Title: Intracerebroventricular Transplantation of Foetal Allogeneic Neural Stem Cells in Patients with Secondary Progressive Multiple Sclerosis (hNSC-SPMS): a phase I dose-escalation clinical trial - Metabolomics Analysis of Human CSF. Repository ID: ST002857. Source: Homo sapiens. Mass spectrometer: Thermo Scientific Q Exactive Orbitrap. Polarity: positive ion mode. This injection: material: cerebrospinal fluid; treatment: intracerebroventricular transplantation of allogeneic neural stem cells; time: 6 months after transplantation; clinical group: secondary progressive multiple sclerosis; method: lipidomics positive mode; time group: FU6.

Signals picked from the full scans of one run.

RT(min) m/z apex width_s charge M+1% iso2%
3.19 200.0959 3.6e4 46 - - -
3.19 221.1599 2.8e4 42 - - -
3.19 222.0923 2.7e4 29 - - -
3.19 161.0408 2.6e4 37 - - -
3.19 317.0222 2.1e4 26 - - -
3.19 220.0277 1.9e4 33 - - -
3.19 348.0988 1.9e4 18 - - -
3.19 399.3467 1.6e4 16 - - -
3.21 204.1138 1.3e5 42 1 21 -
3.21 218.1065 1.0e5 47 - - -
3.21 512.5040 7.5e4 7 - - -
3.21 301.0447 6.1e4 33 - - -
3.21 183.0616 5.6e4 50 - - -
3.21 199.0756 3.7e4 51 - - -
3.21 199.0391 3.6e4 59 - - -
3.21 217.1112 3.2e4 44 - - -
3.21 279.1843 3.2e4 48 - - -
3.21 279.1117 3.2e4 46 - - -
3.21 160.0168 3.1e4 51 - - -
3.21 244.0606 3.0e4 42 - - -
3.21 244.1145 2.7e4 43 - - -
3.21 240.9864 2.4e4 23 - - -
3.21 266.1713 1.8e4 25 - - -
3.21 224.0980 1.6e4 10 - - -
3.24 279.1480 1.7e5 46 - - -
3.24 550.6287 1.1e5 10 1 36 -
3.24 219.0541 3.3e4 43 - - -
3.24 321.0801 2.9e4 34 - - -
3.24 597.0106 2.6e4 72 - - -
3.24 179.0477 2.0e4 33 - - -
3.26 220.0946 7.0e4 44 - - -
3.26 177.0799 5.5e4 47 - - -
3.26 277.1688 3.0e4 52 - - -
3.26 181.0145 2.7e4 51 - - -
3.26 221.1346 2.1e4 33 - - -
3.26 406.1385 2.0e4 14 - - -
3.28 203.0879 1.6e5 46 - - -
3.28 263.1453 1.1e5 44 - - -
3.28 260.1535 6.2e4 47 - - -
3.28 237.1374 5.8e4 48 - - -
3.28 551.5034 4.2e4 5 - - -
3.28 266.1448 2.6e4 35 - - -
3.28 265.1750 2.0e4 26 - - -
3.28 679.0136 1.9e4 57 - - -
3.28 161.0144 1.9e4 18 - - -
3.30 540.5354 1.0e5 8 - - -
3.30 345.0996 6.5e4 39 1 37 -
3.30 204.0901 5.5e4 55 - - -
3.30 205.0857 4.1e4 78 - - -
3.30 263.0916 3.8e4 44 - - -
3.30 203.0626 3.0e4 44 - - -
3.30 242.1236 1.5e4 7 - - -
3.34 303.0524 2.5e4 25 - - -
3.34 157.0973 2.0e4 93 - - -
3.37 579.5347 7.2e4 8 - - -
3.37 614.5718 6.2e4 7 - - -
3.37 239.1259 3.8e4 43 - - -
3.37 181.0717 1.7e4 22 - - -
3.39 568.5663 4.9e4 7 - - -
3.39 218.0324 4.6e4 59 - - -
3.39 279.1230 2.3e4 34 - - -
3.39 501.2332 2.3e4 37 - - -
3.39 381.2975 2.0e4 13 - - -
3.39 198.0801 2.0e4 26 - - -
3.39 144.1020 1.8e4 104 - - -
3.41 218.0701 1.1e5 57 - - -
3.41 656.5823 5.1e4 5 - - -
3.41 239.0757 4.1e4 33 - - -
3.41 601.4866 3.6e4 25 - - -
3.41 738.5913 2.9e4 20 1 59 -
3.41 266.1197 2.5e4 20 - - -
3.41 259.0966 2.2e4 30 - - -
3.41 201.0720 1.6e4 9 - - -
3.43 642.6031 6.2e4 8 - - -
3.43 607.5658 6.1e4 8 - - -
3.43 980.2779 5.7e4 7 1 88 -
3.43 341.3052 3.6e4 63 - - -
3.45 647.4587 9.2e4 8 1 51 -
3.45 236.0725 4.3e4 40 - - -
3.45 764.5735 2.7e4 21 - - -
3.45 478.1380 2.4e4 30 - - -
3.45 457.1366 2.3e4 37 - - -
3.48 1054.2968 9.8e4 5 1 96 96
3.48 373.0804 2.0e4 7 - - -
3.50 1129.3168 1.0e5 7 1 95 67
3.50 1128.3157 9.2e4 7 - - -
3.50 176.0232 2.0e4 43 - - -
3.52 660.6139 1.1e5 18 1 57 18
3.52 559.4937 2.5e4 68 - - -
3.52 198.1853 2.2e4 74 - - -
3.52 151.0243 1.7e4 8 - - -
3.54 284.9723 2.0e5 42 - - -
3.54 300.9463 9.3e4 37 - - -
3.54 1203.3354 9.3e4 7 1 102 74
3.54 448.9785 8.4e4 42 - - -
3.54 530.9818 8.0e4 56 - - -
3.54 1202.3354 7.1e4 7 - - -
3.54 727.6815 7.0e4 20 1 52 -
3.54 202.9693 6.8e4 35 - - -
3.54 433.0046 6.5e4 53 - - -
